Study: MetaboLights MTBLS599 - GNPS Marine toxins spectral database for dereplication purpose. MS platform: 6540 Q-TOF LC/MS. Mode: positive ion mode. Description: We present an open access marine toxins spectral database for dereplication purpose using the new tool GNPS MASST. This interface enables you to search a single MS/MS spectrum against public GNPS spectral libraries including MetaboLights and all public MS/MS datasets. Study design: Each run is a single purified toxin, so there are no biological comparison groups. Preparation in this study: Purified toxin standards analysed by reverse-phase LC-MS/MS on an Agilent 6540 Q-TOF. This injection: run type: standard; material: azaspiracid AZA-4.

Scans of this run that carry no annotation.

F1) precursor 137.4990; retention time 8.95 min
{62.929, 100} {64.927, 40} {89.059, 28} {72.937, 19} {84.959, 16} {87.044, 11} {71.929, 10} {73.028, 9} {77.038, 9} {70.064, 8} {80.053, 8} {133.087, 8} {91.054, 7} {67.053, 6} {79.055, 6} {65.039, 5} {69.069, 5} {60.081, 4} {73.064, 4} {128.872, 4} {81.069, 4} {71.050, 3} {102.066, 3}

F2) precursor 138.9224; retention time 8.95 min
{62.929, 100} {64.926, 36} {72.937, 27} {89.060, 27} {84.959, 16} {77.038, 10} {91.054, 9} {71.929, 9} {87.043, 8} {133.086, 8} {73.028, 7} {69.069, 7} {73.064, 6} {67.054, 5} {128.870, 5} {70.065, 5} {80.053, 5} {79.053, 4} {105.068, 4} {81.068, 4} {71.049, 4} {71.086, 4} {65.038, 4} {95.086, 4} {126.876, 4} {93.068, 4}

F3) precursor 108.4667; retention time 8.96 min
{62.929, 100} {64.927, 42} {72.937, 27} {89.059, 26} {77.039, 14} {73.028, 13} {84.959, 12} {70.065, 9} {71.929, 8} {87.043, 8} {91.053, 7} {60.081, 6} {79.053, 6} {80.053, 5} {67.054, 5} {65.038, 5} {71.085, 4} {78.040, 4} {60.045, 4}

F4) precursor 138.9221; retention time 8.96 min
{62.929, 100} {64.927, 40} {89.059, 25} {72.937, 24} {84.960, 18} {77.038, 13} {71.929, 9} {87.043, 8} {80.053, 7} {91.054, 6} {73.029, 6} {79.055, 6} {133.084, 6} {67.054, 5} {81.068, 5} {83.048, 4} {106.065, 4} {112.900, 4} {100.931, 4} {128.872, 4} {71.085, 3} {67.935, 3} {70.065, 3}

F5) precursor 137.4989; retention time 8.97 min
{62.929, 100} {64.927, 44} {89.059, 27} {72.937, 26} {84.959, 13} {77.038, 10} {87.044, 9} {71.929, 9} {70.065, 9} {79.054, 7} {73.027, 6} {91.055, 6} {94.065, 5} {107.085, 5} {60.081, 5} {69.033, 5} {73.065, 4} {65.038, 4} {133.086, 4} {93.069, 4} {67.053, 4} {106.065, 4} {80.052, 4} {112.898, 4}

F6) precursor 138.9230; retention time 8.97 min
{62.929, 100} {64.927, 43} {89.059, 23} {72.937, 23} {71.929, 11} {84.959, 11} {77.037, 10} {128.871, 8} {87.043, 7} {73.028, 7} {133.084, 6} {70.064, 5} {67.054, 5} {91.055, 4} {71.049, 4} {65.038, 4} {119.083, 4} {93.069, 3}

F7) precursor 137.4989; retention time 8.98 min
{62.929, 100} {64.927, 38} {89.060, 19} {72.936, 19} {84.959, 12} {77.039, 11} {71.929, 9} {73.028, 8} {81.069, 7} {79.054, 6} {70.065, 6} {91.055, 6} {87.044, 5} {133.085, 5} {65.037, 4} {128.871, 4} {67.052, 4} {60.081, 3} {95.084, 3} {115.052, 3} {94.065, 3}

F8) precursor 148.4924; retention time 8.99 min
{62.929, 100} {64.927, 41} {89.059, 32} {72.937, 19} {84.959, 14} {77.038, 13} {73.027, 12} {87.043, 11} {91.053, 8} {71.928, 8} {70.065, 7} {79.054, 7} {69.070, 6} {133.085, 6} {60.080, 6} {67.055, 5} {90.974, 5} {65.038, 5} {128.871, 4} {71.048, 4} {93.069, 4} {81.070, 4}

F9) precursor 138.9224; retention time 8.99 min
{62.928, 100} {64.926, 32} {72.936, 22} {89.059, 21} {84.959, 12} {77.038, 12} {71.928, 10} {91.053, 7} {87.044, 6} {73.028, 5} {81.069, 5} {70.065, 5} {79.053, 5} {67.934, 4} {67.054, 4} {128.870, 4} {133.085, 4} {71.049, 4} {65.038, 4} {93.068, 4}

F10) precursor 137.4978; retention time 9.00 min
{62.929, 100} {64.927, 40} {72.937, 16} {89.060, 16} {77.038, 13} {84.960, 11} {67.054, 9} {87.043, 9} {71.928, 8} {73.028, 8} {91.054, 8} {65.038, 7} {60.080, 5} {67.934, 5} {128.872, 5} {70.065, 5} {69.069, 4} {112.899, 4} {81.069, 4} {133.085, 4} {80.052, 4} {83.050, 4} {79.053, 4} {103.053, 4}

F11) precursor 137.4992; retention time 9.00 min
{62.929, 100} {64.927, 42} {72.937, 23} {89.060, 21} {77.038, 11} {84.959, 8} {87.044, 8} {79.053, 7} {67.054, 7} {69.069, 6} {91.054, 6} {71.929, 6} {73.028, 5} {112.899, 5} {71.049, 4} {128.871, 4} {70.065, 4} {115.053, 4} {60.081, 4}

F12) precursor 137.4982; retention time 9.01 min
{62.929, 100} {64.927, 46} {89.059, 22} {72.937, 16} {84.959, 10} {77.039, 10} {91.054, 7} {79.054, 7} {71.929, 6} {87.044, 6} {70.064, 5} {95.084, 5} {90.976, 4} {81.069, 4} {73.027, 4} {60.081, 4} {69.070, 4}

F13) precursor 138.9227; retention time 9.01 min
{62.929, 100} {64.927, 38} {89.060, 18} {72.937, 13} {71.929, 10} {91.054, 9} {77.039, 9} {84.959, 7} {65.038, 7} {81.069, 6} {73.028, 6} {87.043, 6} {79.054, 5} {67.053, 5} {128.872, 4} {80.052, 4} {123.079, 4} {90.976, 4} {105.070, 4}

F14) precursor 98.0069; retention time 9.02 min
{62.929, 100} {64.927, 35} {72.937, 21} {89.059, 11} {71.929, 11} {77.040, 10} {84.959, 8} {73.028, 6} {67.054, 6} {69.069, 5} {70.064, 5} {81.070, 4} {91.054, 4} {65.038, 4} {79.052, 4} {80.050, 4} {87.043, 4}

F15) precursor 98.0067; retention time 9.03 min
{62.929, 100} {64.927, 51} {72.937, 16} {77.038, 14} {89.060, 12} {70.065, 10} {91.054, 9} {67.053, 9} {84.960, 9} {79.054, 8} {73.028, 7} {81.069, 7} {71.928, 7} {87.043, 6} {67.935, 4} {90.976, 4}

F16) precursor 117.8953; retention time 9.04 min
{62.929, 100} {64.927, 38} {72.937, 17} {89.059, 15} {84.959, 14} {77.038, 10} {73.028, 8} {81.069, 7} {91.054, 7} {67.054, 6} {87.043, 6} {67.933, 5} {79.054, 5} {71.928, 5} {90.975, 4} {65.037, 4} {71.049, 4} {80.056, 4} {69.068, 4}

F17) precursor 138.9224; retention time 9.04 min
{62.929, 100} {64.927, 41} {72.936, 17} {89.059, 17} {77.038, 13} {91.053, 10} {73.028, 8} {71.929, 8} {84.959, 7} {67.053, 7} {67.935, 6} {70.065, 6} {65.038, 5} {81.069, 5} {90.976, 5} {79.052, 5} {99.043, 5} {133.085, 4} {105.070, 4}

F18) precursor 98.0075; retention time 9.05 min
{62.929, 100} {64.927, 44} {72.937, 19} {77.038, 10} {91.053, 10} {71.929, 9} {79.054, 8} {89.059, 8} {84.960, 7} {87.044, 6} {80.052, 4} {90.976, 4}

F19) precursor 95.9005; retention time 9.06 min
{62.929, 100} {64.927, 50} {72.936, 16} {89.059, 10} {77.039, 9} {71.929, 7} {67.055, 7} {91.054, 6} {84.958, 6} {90.975, 5} {87.043, 5} {80.053, 5} {79.055, 5} {70.064, 4} {73.028, 4}

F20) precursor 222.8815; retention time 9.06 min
{62.929, 100} {64.927, 41} {72.937, 15} {77.038, 13} {71.930, 8} {90.977, 8} {89.059, 8} {84.959, 7} {73.028, 6} {91.054, 6} {79.054, 6} {94.065, 6} {65.038, 5} {70.064, 4}

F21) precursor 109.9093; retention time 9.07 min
{62.928, 100} {64.927, 44} {72.937, 16} {89.059, 14} {71.929, 11} {84.960, 9} {77.038, 8} {65.038, 8} {79.054, 6} {87.044, 6} {73.028, 6} {90.976, 6} {67.054, 5} {70.064, 5} {81.070, 5} {69.070, 4}

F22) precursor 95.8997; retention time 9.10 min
{62.929, 100} {64.927, 44} {72.937, 12} {77.038, 12} {91.054, 9} {89.059, 8} {84.960, 6} {71.929, 6} {79.054, 6} {90.976, 5} {69.071, 4} {94.065, 4}

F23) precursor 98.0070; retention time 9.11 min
{62.929, 100} {64.927, 36} {72.936, 13} {77.038, 10} {89.059, 8} {90.977, 7} {71.928, 7} {67.054, 6} {81.069, 4} {70.064, 4} {87.043, 4} {80.049, 4} {84.958, 3}

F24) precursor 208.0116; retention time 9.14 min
{62.928, 100} {64.927, 45} {72.937, 16} {77.038, 14} {90.976, 10} {71.928, 8} {67.053, 6} {84.959, 6} {107.049, 6} {89.059, 6} {79.054, 6} {91.052, 5} {73.028, 5} {65.038, 5}

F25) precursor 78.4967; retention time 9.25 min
{62.929, 100} {64.927, 45} {72.936, 11} {71.929, 5}

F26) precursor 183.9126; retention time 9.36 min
{62.929, 100} {64.927, 46} {77.038, 12} {90.977, 11} {72.936, 10} {71.929, 8} {79.054, 7} {91.054, 7} {84.960, 6} {67.054, 6} {89.061, 5}

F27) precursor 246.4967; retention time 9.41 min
{62.929, 100} {64.926, 39} {90.976, 14} {77.037, 13} {91.054, 9} {72.937, 8} {79.054, 6} {67.054, 6} {95.084, 5} {71.929, 5} {84.960, 5} {65.037, 5}

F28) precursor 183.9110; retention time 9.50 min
{62.928, 100} {64.927, 30} {77.038, 13} {71.928, 9} {90.976, 9} {72.937, 7} {139.914, 6} {91.053, 6} {79.053, 6} {89.058, 6} {84.959, 5} {70.064, 5} {65.038, 5}

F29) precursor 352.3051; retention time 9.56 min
{62.929, 100} {64.927, 40} {77.038, 12} {90.976, 9} {71.928, 8} {79.055, 8} {65.039, 7} {67.054, 7} {72.937, 7} {91.053, 5} {89.057, 5}

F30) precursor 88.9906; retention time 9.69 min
{62.929, 100} {64.927, 37} {77.038, 15} {72.936, 9} {67.054, 8} {65.038, 7} {79.054, 6} {73.027, 5}

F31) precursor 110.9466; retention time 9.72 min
{62.929, 100} {64.927, 41} {72.937, 13} {77.038, 13} {90.976, 9} {65.038, 8} {91.053, 7} {67.054, 7} {79.054, 6} {84.960, 5} {107.049, 5} {80.050, 5}

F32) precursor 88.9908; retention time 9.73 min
{62.929, 100} {64.927, 36} {77.038, 14} {65.037, 8} {79.055, 7} {67.053, 5}

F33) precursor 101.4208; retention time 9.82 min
{62.928, 100} {64.927, 38} {77.039, 19} {90.976, 9} {91.053, 8} {67.054, 6} {72.936, 5}

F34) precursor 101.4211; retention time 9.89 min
{62.929, 100} {64.927, 39} {77.038, 14} {72.936, 10} {67.053, 10} {90.976, 10} {91.053, 9} {79.054, 7} {89.058, 6} {65.039, 5}

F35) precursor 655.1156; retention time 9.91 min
{62.928, 100} {64.926, 46} {77.038, 18} {91.053, 14} {72.936, 11} {90.976, 7} {190.912, 7} {93.069, 7} {67.054, 6} {65.038, 6} {84.959, 6} {89.059, 5} {107.049, 5}

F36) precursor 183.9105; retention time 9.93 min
{62.928, 100} {64.927, 47} {77.038, 19} {90.977, 14} {91.054, 11} {79.054, 9} {67.054, 8} {72.937, 8} {112.893, 7} {65.037, 7} {106.066, 6} {80.947, 6} {70.064, 6} {158.963, 5} {89.060, 5}
